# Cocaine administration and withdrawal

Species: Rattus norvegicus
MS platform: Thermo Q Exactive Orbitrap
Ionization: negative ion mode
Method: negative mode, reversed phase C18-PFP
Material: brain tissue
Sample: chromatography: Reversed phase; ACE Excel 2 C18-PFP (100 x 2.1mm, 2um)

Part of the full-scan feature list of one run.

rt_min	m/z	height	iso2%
0.68	460.6	1.2e4	-
0.68	942.0	9.2e3	-
0.69	314.2	3.7e4	-
0.69	375.1	3.6e4	-
0.69	368.7	3.4e4	-
0.69	392.0	2.9e4	-
0.69	501.1	2.4e4	-
0.69	433.0	2.2e4	-
0.69	121.0	1.8e4	-
0.69	559.1	1.8e4	-
0.69	257.1	1.3e4	-
0.69	874.2	1.3e4	-
0.69	133.1	1.2e4	-
0.69	898.5	1.2e4	-
0.69	99.1	8.4e3	-
0.69	363.0	3.6e4	-
0.69	155.1	3.5e4	-
0.69	562.9	3.5e4	-
0.69	369.1	3.0e4	-
0.69	417.0	2.8e4	-
0.69	273.0	2.6e4	-
0.69	544.1	2.5e4	-
0.69	578.9	2.4e4	-
0.69	205.0	2.3e4	-
0.69	520.8	1.8e4	-
0.69	736.7	1.4e4	-
0.70	189.1	3.2e4	-
0.70	470.2	2.1e4	-
0.70	568.8	1.6e4	-
0.70	542.7	1.5e4	-
0.70	97.0	1.3e4	-
0.70	100.2	7.1e3	-
0.70	872.8	3.3e4	-
0.70	875.9	2.3e4	-
0.70	856.8	1.8e4	-
0.70	688.9	1.4e4	-
0.70	879.2	9.7e3	-
0.70	249.3	6.2e3	-
0.71	704.9	3.7e4	-
0.71	670.0	3.0e4	-
0.71	676.2	2.7e4	-
0.71	524.2	1.9e4	-
0.71	866.8	1.7e4	-
0.71	699.0	1.1e4	-
0.71	707.1	1.1e4	-
0.71	243.2	9.2e3	-
0.71	728.9	6.5e3	-
0.71	837.1	6.2e3	-
0.71	110.1	6.1e3	-
0.72	321.9	3.5e4	-
0.72	323.1	1.6e4	-
0.72	523.1	1.3e4	-
0.72	538.2	8.4e3	-
0.72	499.1	5.6e3	-
0.73	280.9	3.7e4	-
0.73	439.1	1.8e4	21
0.73	456.0	1.5e4	-
0.73	838.4	1.4e4	-
0.73	696.2	9.3e3	-
0.73	671.1	3.5e4	-
0.73	561.8	2.2e4	-
0.74	283.2	1.1e4	-
0.74	220.0	8.5e3	-
0.74	850.9	7.0e3	29
0.75	375.1	3.4e4	-
0.75	380.1	9.8e3	-
0.75	618.1	6.5e3	-
0.75	211.2	5.7e3	-
0.75	159.1	1.4e4	-
0.76	316.2	3.0e4	-
0.76	365.1	2.5e4	-
0.76	225.1	2.2e4	-
0.76	233.2	1.1e4	-
0.76	527.1	6.7e3	-
0.77	443.0	1.8e4	-
0.77	419.9	1.2e4	-
0.77	448.3	8.8e3	-
0.77	372.1	8.8e3	-
0.77	228.1	7.6e3	-
0.77	605.1	6.9e3	-
0.77	351.2	6.4e3	-
0.77	242.2	6.1e3	-
0.78	278.1	1.7e4	21
0.78	144.1	1.7e4	-
0.78	648.1	1.6e4	-
0.78	420.8	8.3e3	-
0.78	160.1	7.8e3	-
0.78	649.1	7.5e3	-
0.78	274.2	6.9e3	-
0.78	478.9	6.1e3	-
0.78	299.1	3.8e4	8
0.78	251.1	1.5e4	-
0.78	230.2	7.2e3	-
0.78	216.1	6.6e3	-
0.78	545.2	6.6e3	-
0.78	407.3	6.0e3	-
0.78	275.1	5.9e3	-
0.79	756.8	2.7e4	16
0.79	426.3	1.8e4	-
0.79	756.2	1.1e4	-
